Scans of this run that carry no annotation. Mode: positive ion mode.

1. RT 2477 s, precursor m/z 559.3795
(559.380 100%);(557.365 58%);(557.522 57%);(231.031 53%)
(166.089 43%);(557.397 38%);(526.358 34%);(202.125 32%)
(411.362 32%);(126.023 31%)

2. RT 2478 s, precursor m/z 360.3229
(360.325 100%);(358.368 27%);(247.090 18%);(339.691 17%)
(135.092 15%);(358.268 15%);(218.162 14%);(163.147 14%)
(323.328 13%);(214.023 13%)

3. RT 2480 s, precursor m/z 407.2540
(407.257 100%);(366.156 56%);(216.143 48%);(405.210 46%)
(149.030 44%);(205.100 40%);(375.306 39%);(349.870 38%)
(237.204 37%);(270.966 37%)

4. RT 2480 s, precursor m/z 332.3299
(332.330 100%);(241.276 38%);(240.267 27%);(215.185 25%)
(108.079 23%);(277.148 22%);(330.236 21%);(239.116 20%)
(91.061 19%);(158.966 18%)

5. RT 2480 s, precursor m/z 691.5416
(691.539 100%);(689.500 89%);(184.073 49%);(688.456 42%)
(655.535 35%);(183.023 34%);(202.126 34%);(689.464 33%)
(250.149 32%);(355.962 31%)

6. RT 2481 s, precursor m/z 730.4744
(730.477 100%);(393.335 33%);(728.543 32%);(593.197 30%)
(517.430 28%);(728.657 27%);(667.526 27%);(727.776 26%)
(234.748 26%);(727.516 26%)

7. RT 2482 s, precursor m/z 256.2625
(256.262 100%);(102.091 15%);(157.098 10%);(239.100 9%)
(167.151 9%);(183.112 9%);(219.214 9%);(254.267 8%)
(251.756 8%);(245.124 7%)

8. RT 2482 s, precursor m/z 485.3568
(485.360 100%);(483.380 44%);(482.359 20%);(178.165 16%)
(242.126 15%);(451.680 15%);(283.172 13%);(441.332 13%)
(482.782 13%);(189.156 13%)

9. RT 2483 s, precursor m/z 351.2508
(349.267 100%);(349.210 68%);(335.319 53%);(294.121 36%)
(118.886 35%);(126.054 32%);(331.299 31%);(349.307 30%)
(313.165 28%);(349.174 26%)

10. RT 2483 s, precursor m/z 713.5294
(713.531 100%);(378.344 41%);(149.922 24%);(296.187 22%)
(649.470 22%);(459.328 21%);(573.502 20%);(397.247 20%)
(123.085 20%);(193.134 19%)

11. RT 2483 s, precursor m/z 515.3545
(515.352 100%);(513.353 98%);(512.328 58%);(398.270 42%)
(249.109 41%);(378.360 38%);(201.112 37%);(329.196 37%)
(191.136 37%);(344.095 37%)

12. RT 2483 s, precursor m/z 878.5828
(878.582 100%);(751.522 99%);(497.227 72%);(628.542 72%)
(875.611 68%);(551.358 66%);(146.979 60%);(513.439 60%)
(876.545 59%);(419.327 56%)

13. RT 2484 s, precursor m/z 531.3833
(531.386 100%);(198.972 39%);(485.302 39%);(465.387 34%)
(529.265 31%);(524.355 30%);(191.191 29%);(486.291 29%)
(202.132 27%);(196.980 26%)

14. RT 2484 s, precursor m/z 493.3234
(105.068 100%);(493.321 86%);(429.365 83%);(491.373 69%)
(490.313 66%);(491.260 66%);(369.233 65%);(332.292 63%)
(259.124 57%);(385.166 57%)

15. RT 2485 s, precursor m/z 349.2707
(149.120 100%);(347.330 98%);(184.084 96%);(181.059 92%)
(160.053 77%);(347.275 77%);(173.111 75%);(216.944 70%)
(302.137 70%);(234.060 60%)

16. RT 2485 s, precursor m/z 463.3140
(407.232 100%);(461.330 98%);(461.264 54%);(461.159 48%)
(184.047 40%);(154.821 39%);(129.985 35%);(202.135 34%)
(174.107 32%);(367.317 32%)

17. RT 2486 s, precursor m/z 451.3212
(178.094 100%);(449.349 97%);(433.861 95%);(449.288 81%)
(55.976 76%);(166.094 76%);(381.308 76%);(418.192 76%)
(338.329 75%);(151.066 70%)

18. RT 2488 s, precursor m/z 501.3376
(501.342 100%);(499.362 13%);(484.304 13%);(499.431 10%)
(439.043 8%);(463.314 8%);(498.370 7%);(429.743 7%)
(137.066 6%);(487.338 6%)

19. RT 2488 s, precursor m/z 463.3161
(461.329 100%);(463.321 98%);(425.157 84%);(443.207 62%)
(172.108 61%);(393.268 61%);(381.224 57%);(175.156 55%)
(382.240 55%);(340.194 54%)

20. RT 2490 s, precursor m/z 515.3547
(515.348 100%);(513.359 85%);(511.828 47%);(202.123 37%)
(257.262 34%);(512.370 29%);(316.201 28%);(121.098 27%)
(198.981 25%);(136.064 25%)

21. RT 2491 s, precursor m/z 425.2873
(425.288 100%);(423.362 14%);(371.287 13%);(407.374 13%)
(177.163 13%);(163.086 12%);(293.013 12%);(422.432 12%)
(423.206 12%);(423.303 12%)

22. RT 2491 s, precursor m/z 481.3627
(479.350 100%);(481.367 87%);(184.109 20%);(213.151 18%)
(478.333 18%);(478.394 18%);(233.950 17%);(251.188 17%)
(187.072 16%);(233.145 16%)

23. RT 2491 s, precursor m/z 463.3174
(461.331 100%);(460.282 60%);(423.152 48%);(425.149 46%)
(299.236 41%);(461.468 35%);(196.141 34%);(180.111 33%)
(203.131 33%);(179.069 32%)

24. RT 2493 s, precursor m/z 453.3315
(451.315 100%);(453.335 98%);(253.130 55%);(435.325 51%)
(451.350 50%);(342.957 46%);(357.762 46%);(123.116 45%)
(395.241 45%);(215.173 44%)

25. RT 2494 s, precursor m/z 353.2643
(353.267 100%);(338.344 52%);(331.304 36%);(350.182 32%)
(279.251 28%);(127.043 27%);(119.087 26%);(243.077 25%)
(254.220 24%);(193.101 24%)

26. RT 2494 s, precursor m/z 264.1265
(262.122 100%);(234.291 73%);(171.121 55%);(240.178 54%)
(252.166 54%);(262.220 44%);(233.780 23%);(121.066 12%)

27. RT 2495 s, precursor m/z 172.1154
(172.116 100%);(170.087 24%);(149.973 22%);(100.136 22%)
(158.966 21%);(168.086 21%);(148.976 19%);(142.059 19%)
(147.828 3%)

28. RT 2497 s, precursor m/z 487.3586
(485.362 100%);(487.361 98%);(484.326 15%);(164.075 11%)
(474.044 11%);(215.797 11%);(217.140 11%);(326.215 11%)
(364.189 11%);(287.707 11%)

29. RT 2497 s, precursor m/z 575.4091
(575.412 100%);(573.460 22%);(573.422 18%);(573.381 16%)
(117.099 15%);(68.019 15%);(572.535 14%);(269.048 13%)
(573.245 13%);(481.860 13%)

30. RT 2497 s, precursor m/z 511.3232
(509.397 100%);(233.144 78%);(508.400 74%);(234.154 67%)
(218.120 66%);(232.135 62%);(509.332 62%);(500.202 58%)
(454.783 57%);(174.125 53%)

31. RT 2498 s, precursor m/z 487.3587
(487.361 100%);(485.362 38%);(484.312 9%);(484.394 7%)
(484.347 7%);(190.087 7%);(239.989 6%);(347.004 6%)
(116.056 6%);(239.808 6%)

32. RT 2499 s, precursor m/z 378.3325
(378.333 100%);(376.319 20%);(125.132 13%);(180.092 12%)
(276.993 11%);(330.985 11%);(265.007 10%);(232.181 10%)
(276.084 10%);(294.111 10%)

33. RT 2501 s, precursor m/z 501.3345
(501.341 100%);(499.345 48%);(498.358 12%);(499.285 11%)
(141.094 10%);(481.313 10%);(232.140 9%);(177.164 9%)
(161.139 7%);(483.359 7%)

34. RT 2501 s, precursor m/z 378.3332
(378.331 100%);(376.318 16%);(293.075 13%);(164.032 12%)
(376.355 11%);(254.144 10%);(255.919 10%);(213.180 10%)
(279.145 10%);(99.094 10%)

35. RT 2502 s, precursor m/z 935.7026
(479.349 100%);(935.700 25%);(480.351 24%);(481.358 10%)
(707.817 9%);(499.335 9%);(365.995 9%);(465.321 8%)
(277.230 8%);(932.588 8%)

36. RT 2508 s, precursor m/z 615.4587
(613.460 100%);(613.394 92%);(337.245 91%);(613.337 79%)
(440.280 78%);(389.749 76%);(600.498 75%);(613.120 71%)
(467.332 68%);(604.499 67%)

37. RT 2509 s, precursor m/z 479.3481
(477.327 100%);(479.350 100%);(439.146 19%);(477.406 19%)
(476.389 18%);(173.947 17%);(474.223 16%);(430.263 16%)
(137.061 15%);(164.157 14%)

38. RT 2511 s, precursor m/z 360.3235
(360.324 100%);(172.119 33%);(291.118 26%);(311.178 25%)
(358.267 23%);(319.102 22%);(322.193 21%);(358.371 21%)
(125.130 20%);(358.214 17%)

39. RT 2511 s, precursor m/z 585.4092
(585.415 100%);(583.443 82%);(570.404 51%);(582.412 39%)
(582.378 32%);(575.153 32%);(515.331 30%);(582.487 28%)
(448.282 27%);(520.349 27%)

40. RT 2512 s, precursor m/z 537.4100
(537.415 100%);(509.294 20%);(437.271 16%);(407.227 10%)
(435.251 10%);(534.410 10%);(422.248 9%);(501.339 9%)
(495.291 9%);(451.214 8%)

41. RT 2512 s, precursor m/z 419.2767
(419.279 100%);(211.945 8%);(417.296 7%);(217.150 7%)
(258.243 7%);(279.159 6%);(156.099 6%);(377.224 6%)
(203.120 6%);(153.058 6%)

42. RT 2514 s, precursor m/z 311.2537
(311.257 100%);(283.140 30%);(203.200 25%);(257.203 23%)
(309.199 23%);(263.243 23%);(282.150 23%);(153.058 21%)
(309.137 20%);(121.121 20%)

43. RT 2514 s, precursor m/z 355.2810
(355.283 100%);(353.288 15%);(331.308 10%);(135.117 10%)
(339.278 9%);(247.274 9%);(196.203 9%);(92.859 8%)
(247.239 8%);(287.209 8%)

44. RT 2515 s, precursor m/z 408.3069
(408.312 100%);(406.336 20%);(405.167 18%);(364.929 15%)
(143.090 15%);(127.057 14%);(184.112 14%);(348.279 14%)
(310.333 14%);(113.047 14%)

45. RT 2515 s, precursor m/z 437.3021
(203.179 100%);(161.137 93%);(163.143 72%);(434.337 69%)
(213.154 67%);(105.073 65%);(235.178 63%);(242.179 62%)
(135.115 61%);(228.120 61%)

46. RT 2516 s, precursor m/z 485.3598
(485.361 100%);(483.344 23%);(482.370 16%);(420.280 14%)
(419.278 13%);(319.332 8%);(309.006 8%);(312.082 8%)
(162.145 7%);(382.284 7%)

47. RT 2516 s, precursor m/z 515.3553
(513.349 100%);(120.079 61%);(513.425 57%);(279.045 48%)
(174.120 40%);(512.338 38%);(234.143 34%);(206.115 34%)
(217.152 34%);(458.208 34%)

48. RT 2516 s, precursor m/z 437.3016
(437.296 100%);(203.181 59%);(191.183 58%);(435.289 58%)
(205.199 50%);(192.190 48%);(142.064 46%);(121.106 42%)
(167.102 42%);(151.066 41%)

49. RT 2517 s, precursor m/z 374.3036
(374.303 100%);(120.967 23%);(240.052 23%);(372.741 22%)
(317.313 20%);(276.245 20%);(372.292 17%);(371.249 16%)
(372.208 16%);(372.384 16%)

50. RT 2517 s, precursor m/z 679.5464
(679.542 100%);(677.500 91%);(677.449 84%);(403.922 33%)
(537.493 32%);(325.236 30%);(337.960 29%);(275.199 29%)
(676.522 28%);(538.490 27%)

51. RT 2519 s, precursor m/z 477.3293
(477.335 100%);(475.393 53%);(153.003 53%);(475.411 46%)
(475.336 41%);(442.352 41%);(229.156 37%);(474.345 33%)
(440.124 32%);(391.311 32%)

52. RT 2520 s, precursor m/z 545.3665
(545.363 100%);(543.365 52%);(505.337 37%);(247.141 36%)
(503.338 35%);(277.140 34%);(302.170 33%);(512.141 33%)
(419.341 32%);(525.028 32%)

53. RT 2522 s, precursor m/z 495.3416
(495.348 100%);(493.336 44%);(91.970 23%);(407.198 22%)
(492.316 21%);(197.087 21%);(192.039 20%);(452.387 20%)
(167.064 19%);(160.116 18%)

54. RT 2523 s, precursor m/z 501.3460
(501.344 100%);(499.341 46%);(499.267 25%);(433.221 21%)
(185.101 19%);(423.165 19%);(466.400 16%);(499.459 16%)
(203.075 16%);(163.061 15%)

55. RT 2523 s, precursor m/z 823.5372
(823.547 100%);(486.784 61%);(821.562 32%);(469.379 24%)
(375.056 20%);(205.146 18%);(725.460 18%);(133.086 17%)
(469.321 17%);(470.208 17%)

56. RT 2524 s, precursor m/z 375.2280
(375.230 100%);(240.028 17%);(189.058 14%);(373.287 14%)
(215.126 12%);(277.105 12%);(285.002 12%);(258.156 11%)
(357.077 11%);(221.150 11%)

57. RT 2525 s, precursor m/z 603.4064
(603.398 100%);(601.385 59%);(601.468 49%);(334.139 47%)
(327.233 33%);(542.484 33%);(570.354 29%);(172.048 26%)
(484.202 26%);(219.188 25%)

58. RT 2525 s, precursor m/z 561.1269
(559.131 100%);(559.383 80%);(561.127 38%);(202.122 16%)
(559.505 11%);(525.339 11%);(558.863 10%);(283.209 10%)
(545.415 9%);(228.096 9%)

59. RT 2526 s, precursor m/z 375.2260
(375.227 100%);(373.236 21%);(177.169 16%);(315.223 16%)
(340.270 16%);(212.046 15%);(156.906 15%);(234.160 15%)
(333.158 15%);(372.317 15%)

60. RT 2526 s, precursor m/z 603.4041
(603.408 100%);(601.540 46%);(601.438 37%);(601.394 33%)
(199.098 26%);(419.360 25%);(179.005 22%);(488.315 22%)
(599.889 22%);(263.142 21%)

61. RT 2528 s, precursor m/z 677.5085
(677.511 100%);(537.496 71%);(675.457 70%);(675.531 66%)
(660.098 54%);(175.142 49%);(101.103 47%);(368.244 47%)
(396.254 47%);(218.132 46%)

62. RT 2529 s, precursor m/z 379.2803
(379.281 100%);(120.131 24%);(156.141 22%);(75.875 21%)
(137.133 20%);(298.324 20%);(155.025 19%);(225.002 17%)
(96.120 17%);(174.047 17%)

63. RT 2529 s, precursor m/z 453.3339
(453.330 100%);(349.275 32%);(451.302 30%);(135.122 27%)
(413.271 26%);(109.101 25%);(263.226 25%);(171.871 24%)
(437.340 22%);(300.260 22%)

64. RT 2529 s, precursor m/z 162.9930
(161.106 100%);(145.079 72%);(107.057 43%);(120.097 43%)
(121.088 42%);(133.070 37%);(68.028 34%);(146.096 34%)
(131.066 32%);(135.115 30%)

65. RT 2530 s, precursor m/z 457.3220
(457.322 100%);(455.320 32%);(54.024 23%);(454.335 23%)
(248.075 21%);(335.230 20%);(120.963 19%);(202.120 19%)
(455.195 19%);(121.103 19%)

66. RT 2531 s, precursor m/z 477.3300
(477.333 100%);(475.349 33%);(475.396 25%);(112.081 19%)
(248.135 18%);(474.307 17%);(423.213 17%);(273.230 16%)
(445.377 16%);(449.335 16%)

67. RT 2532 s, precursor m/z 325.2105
(325.210 100%);(179.783 24%);(188.064 14%);(323.271 12%)
(227.217 10%)

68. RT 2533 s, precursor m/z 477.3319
(477.336 100%);(475.397 21%);(271.236 14%);(185.101 14%)
(153.004 13%);(412.169 13%);(474.817 13%);(356.125 13%)
(203.134 12%);(375.315 12%)

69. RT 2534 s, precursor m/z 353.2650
(353.264 100%);(351.240 11%);(295.117 11%);(183.839 10%)
(295.275 10%);(218.917 10%);(270.286 10%);(226.151 9%)
(105.068 9%);(204.992 9%)

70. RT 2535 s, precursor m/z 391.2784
(389.226 100%);(122.107 96%);(124.029 96%);(387.210 95%)
(149.020 89%);(190.041 87%);(319.122 86%);(155.014 82%)
(174.130 80%);(189.071 79%)

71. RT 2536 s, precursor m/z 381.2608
(381.262 100%);(172.118 61%);(379.294 46%);(52.967 38%)
(187.152 33%);(147.117 32%);(114.049 30%);(161.137 30%)
(312.364 27%);(361.208 27%)

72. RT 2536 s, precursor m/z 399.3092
(399.313 100%);(109.064 31%);(97.062 18%);(179.125 16%)
(270.202 16%);(145.105 15%);(147.107 15%);(159.084 15%)
(384.734 14%);(361.242 14%)

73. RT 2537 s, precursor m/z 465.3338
(465.331 100%);(463.367 25%);(463.342 21%);(423.153 16%)
(463.271 16%);(378.181 16%);(444.362 15%);(236.087 15%)
(376.710 15%);(162.097 14%)

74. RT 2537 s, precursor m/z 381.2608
(381.266 100%);(377.401 46%);(315.241 43%);(175.150 40%)
(102.065 40%);(379.272 40%);(263.090 39%);(379.333 38%)
(206.200 35%);(249.929 35%)

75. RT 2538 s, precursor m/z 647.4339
(645.475 100%);(630.492 90%);(158.130 74%);(632.493 71%)
(336.189 69%);(293.190 65%);(645.430 65%);(364.180 62%)
(630.631 62%);(512.204 58%)

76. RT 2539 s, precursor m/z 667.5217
(664.438 100%);(664.937 89%);(665.442 72%);(667.528 19%)
(665.920 19%);(523.465 15%);(524.456 12%);(534.317 12%)
(198.988 11%);(645.130 11%)

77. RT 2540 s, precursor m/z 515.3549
(515.357 100%);(512.336 30%);(495.574 18%);(513.415 17%)
(513.362 17%);(500.346 16%);(498.354 16%);(240.045 14%)
(215.126 14%);(226.124 14%)

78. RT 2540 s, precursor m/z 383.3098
(383.309 100%);(381.298 57%);(123.120 31%);(381.253 30%)
(353.131 27%);(255.216 25%);(121.107 22%);(145.104 21%)
(261.210 21%);(119.089 20%)

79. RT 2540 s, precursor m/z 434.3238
(434.328 100%);(135.057 50%);(98.986 49%);(432.251 49%)
(228.962 48%);(431.184 47%);(432.785 44%);(294.093 42%)
(122.061 42%);(417.322 41%)

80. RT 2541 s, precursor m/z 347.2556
(347.253 100%);(98.997 81%);(175.126 76%);(136.101 73%)
(313.260 68%);(323.170 68%);(174.125 64%);(345.241 50%)
(107.083 47%);(345.195 46%)

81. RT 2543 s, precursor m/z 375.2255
(375.222 100%);(291.294 36%);(293.079 31%);(342.291 30%)
(355.085 29%);(155.977 29%);(284.264 29%);(373.160 29%)
(373.291 28%);(143.088 27%)

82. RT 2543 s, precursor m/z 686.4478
(686.446 100%);(353.272 45%);(683.466 33%);(684.471 26%)
(683.427 24%);(229.146 19%);(307.222 18%);(309.065 18%)
(179.189 17%);(333.286 17%)

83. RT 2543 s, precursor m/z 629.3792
(629.380 100%);(627.414 72%);(155.044 37%);(627.463 31%)
(626.393 30%);(605.401 29%);(559.278 29%);(173.117 28%)
(330.182 28%);(325.133 27%)

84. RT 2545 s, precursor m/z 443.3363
(441.298 100%);(331.259 48%);(403.070 43%);(175.102 42%)
(202.126 41%);(177.092 40%);(225.267 40%);(364.161 40%)
(375.344 40%);(339.251 38%)

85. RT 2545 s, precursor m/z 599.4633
(599.462 100%);(142.939 29%);(342.183 27%);(393.237 27%)
(214.264 25%);(365.292 25%);(239.078 24%);(356.255 24%)
(97.071 23%);(290.100 23%)

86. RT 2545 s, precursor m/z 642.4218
(642.418 100%);(640.472 22%);(375.215 17%);(639.572 17%)
(639.434 16%);(640.607 16%);(639.493 15%);(309.727 14%)
(117.070 14%);(525.852 13%)

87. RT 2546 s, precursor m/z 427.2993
(427.304 100%);(425.288 49%);(425.334 47%);(409.356 36%)
(95.084 34%);(109.070 25%);(218.197 23%);(167.067 22%)
(189.161 21%);(299.170 20%)

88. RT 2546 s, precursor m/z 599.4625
(597.338 100%);(597.288 92%);(596.428 74%);(371.234 71%)
(229.200 70%);(557.418 70%);(165.066 69%);(281.096 67%)
(191.197 63%);(298.132 63%)

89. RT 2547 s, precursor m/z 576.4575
(576.458 100%);(574.383 50%);(574.414 46%);(573.434 44%)
(573.377 42%);(558.427 32%);(238.971 32%);(548.463 30%)
(295.271 29%);(449.292 29%)

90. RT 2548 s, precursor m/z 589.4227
(587.423 100%);(586.376 62%);(532.233 61%);(531.223 58%)
(181.089 52%);(460.211 49%);(305.027 45%);(417.368 45%)
(425.171 45%);(488.276 45%)

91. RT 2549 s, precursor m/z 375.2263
(375.230 100%);(179.106 41%);(131.091 35%);(373.271 35%)
(206.880 34%);(106.050 30%);(372.253 29%);(240.026 27%)
(322.195 27%);(240.034 26%)

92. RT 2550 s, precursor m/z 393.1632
(393.162 100%);(107.085 29%);(135.080 28%);(253.114 27%)
(391.155 27%);(255.009 26%);(227.175 25%);(374.397 24%)
(133.106 24%);(325.149 23%)

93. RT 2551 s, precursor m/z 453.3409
(451.304 100%);(271.306 71%);(288.162 65%);(201.157 63%)
(341.154 63%);(173.030 62%);(186.222 61%);(123.116 60%)
(437.434 57%);(376.265 56%)

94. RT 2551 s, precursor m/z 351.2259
(351.230 100%);(349.274 29%);(333.265 19%);(349.305 19%)
(331.249 19%);(115.109 18%);(131.091 18%);(257.120 18%)
(163.122 17%);(195.068 16%)

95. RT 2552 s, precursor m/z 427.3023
(427.306 100%);(425.382 37%);(425.307 34%);(257.196 27%)
(167.062 27%);(425.343 26%);(132.077 24%);(364.276 24%)
(109.101 22%);(242.201 22%)

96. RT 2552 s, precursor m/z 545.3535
(543.410 100%);(159.112 46%);(417.369 44%);(164.917 42%)
(543.328 41%);(137.053 39%);(241.017 39%);(411.285 38%)
(478.280 37%);(270.980 37%)

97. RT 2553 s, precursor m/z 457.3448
(333.934 100%);(172.216 98%);(207.116 98%);(225.105 96%)
(437.450 96%);(195.008 89%);(149.092 87%);(135.118 85%)
(281.160 83%);(407.220 83%)

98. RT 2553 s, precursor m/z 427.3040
(427.306 100%);(404.360 33%);(425.291 33%);(173.099 31%)
(425.322 30%);(149.050 28%);(166.151 27%);(363.227 27%)
(162.088 26%);(189.010 25%)

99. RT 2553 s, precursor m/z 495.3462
(495.347 100%);(493.329 83%);(226.950 38%);(198.847 34%)
(460.290 34%);(493.360 32%);(475.325 31%);(477.417 30%)
(492.370 30%);(195.011 29%)

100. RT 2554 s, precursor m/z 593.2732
(593.277 100%);(591.464 33%);(591.265 32%);(534.254 29%)
(533.256 28%);(535.257 18%);(590.395 18%);(531.247 14%)
(591.389 14%);(591.353 13%)

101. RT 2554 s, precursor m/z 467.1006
(467.103 100%);(465.347 61%);(344.221 52%);(345.217 38%)
(452.321 28%);(191.103 22%);(202.124 22%);(314.187 21%)
(294.309 20%);(117.910 20%)

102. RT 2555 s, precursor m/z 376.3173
(376.315 100%);(265.249 27%);(308.098 25%);(284.278 24%)
(103.991 24%);(357.318 24%);(189.061 23%);(361.336 21%)
(171.035 20%);(171.103 20%)

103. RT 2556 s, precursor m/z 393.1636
(393.165 100%);(166.094 15%);(325.221 13%);(214.017 12%)
(255.070 12%);(304.177 12%);(259.062 12%);(149.135 11%)
(175.145 11%);(281.119 11%)

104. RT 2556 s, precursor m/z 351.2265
(351.229 100%);(349.187 54%);(265.227 34%);(138.057 30%)
(349.266 29%);(123.056 26%);(218.156 26%);(319.151 24%)
(348.295 24%);(311.135 20%)

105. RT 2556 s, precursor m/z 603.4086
(603.413 100%);(601.477 22%);(229.002 16%);(601.376 16%)
(142.055 16%);(368.226 16%);(216.070 15%);(188.092 14%)
(310.241 14%);(282.287 14%)

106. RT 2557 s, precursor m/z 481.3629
(481.367 100%);(479.350 42%);(439.134 40%);(441.131 36%)
(172.115 21%);(465.337 17%);(284.883 12%);(438.269 12%)
(404.187 11%);(287.028 11%)

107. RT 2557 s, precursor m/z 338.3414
(338.343 100%);(336.269 53%);(321.312 47%);(336.314 35%)
(237.144 32%);(268.267 31%);(106.102 30%);(270.987 28%)
(292.256 28%);(125.092 27%)

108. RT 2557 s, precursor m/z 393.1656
(393.167 100%);(295.098 14%);(391.285 14%);(191.189 14%)
(391.359 14%);(255.011 13%);(268.189 13%);(391.190 13%)
(163.145 13%);(347.150 12%)

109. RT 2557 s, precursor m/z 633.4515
(633.448 100%);(631.425 65%);(631.473 60%);(631.390 47%)
(226.944 35%);(630.442 31%);(264.176 30%);(591.390 29%)
(631.432 27%);(108.082 27%)

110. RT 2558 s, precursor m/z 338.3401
(336.274 100%);(321.312 74%);(191.189 57%);(116.106 56%)
(335.695 53%);(185.118 50%);(187.147 50%);(114.086 49%)
(189.119 49%);(283.281 49%)

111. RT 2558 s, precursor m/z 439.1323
(436.334 100%);(439.127 93%);(249.164 83%);(419.289 81%)
(261.160 74%);(218.148 71%);(436.165 69%);(437.329 69%)
(239.132 68%);(437.248 68%)

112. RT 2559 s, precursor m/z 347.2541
(347.255 100%);(189.102 70%);(269.203 66%);(253.270 64%)
(214.102 63%);(331.192 56%);(196.167 55%);(205.075 44%)
(289.171 43%);(261.144 42%)

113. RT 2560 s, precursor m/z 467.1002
(467.104 100%);(344.227 56%);(465.344 23%);(465.401 18%)
(328.185 13%);(421.735 13%);(464.350 12%);(165.093 12%)
(243.159 12%);(329.206 11%)

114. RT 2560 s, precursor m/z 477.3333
(439.133 100%);(477.337 73%);(475.415 47%);(475.321 38%)
(440.142 22%);(204.084 21%);(116.057 17%);(137.012 15%)
(143.109 14%);(441.113 13%)

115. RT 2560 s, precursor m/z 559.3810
(559.389 100%);(557.383 24%);(555.842 17%);(557.430 17%)
(557.310 16%);(243.161 14%);(273.145 14%);(359.351 13%)
(474.059 13%);(556.423 13%)

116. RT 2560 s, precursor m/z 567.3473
(564.443 100%);(565.278 94%);(567.351 78%);(564.375 50%)
(565.379 50%);(152.120 49%);(334.267 48%);(564.837 48%)
(158.962 47%);(185.992 47%)

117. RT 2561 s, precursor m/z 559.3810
(559.375 100%);(557.438 16%);(557.395 16%);(272.163 15%)
(556.401 15%);(216.147 14%);(202.121 14%);(203.123 14%)
(543.488 14%);(137.129 13%)

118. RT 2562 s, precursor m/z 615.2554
(539.241 100%);(613.384 75%);(615.262 68%);(540.243 46%)
(315.107 29%);(613.449 27%);(441.143 26%);(541.259 24%)
(613.564 22%);(485.363 20%)

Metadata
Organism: Mus musculus
MS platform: maXis
Material: cecum
Data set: Autism MIA mouse model 20140808
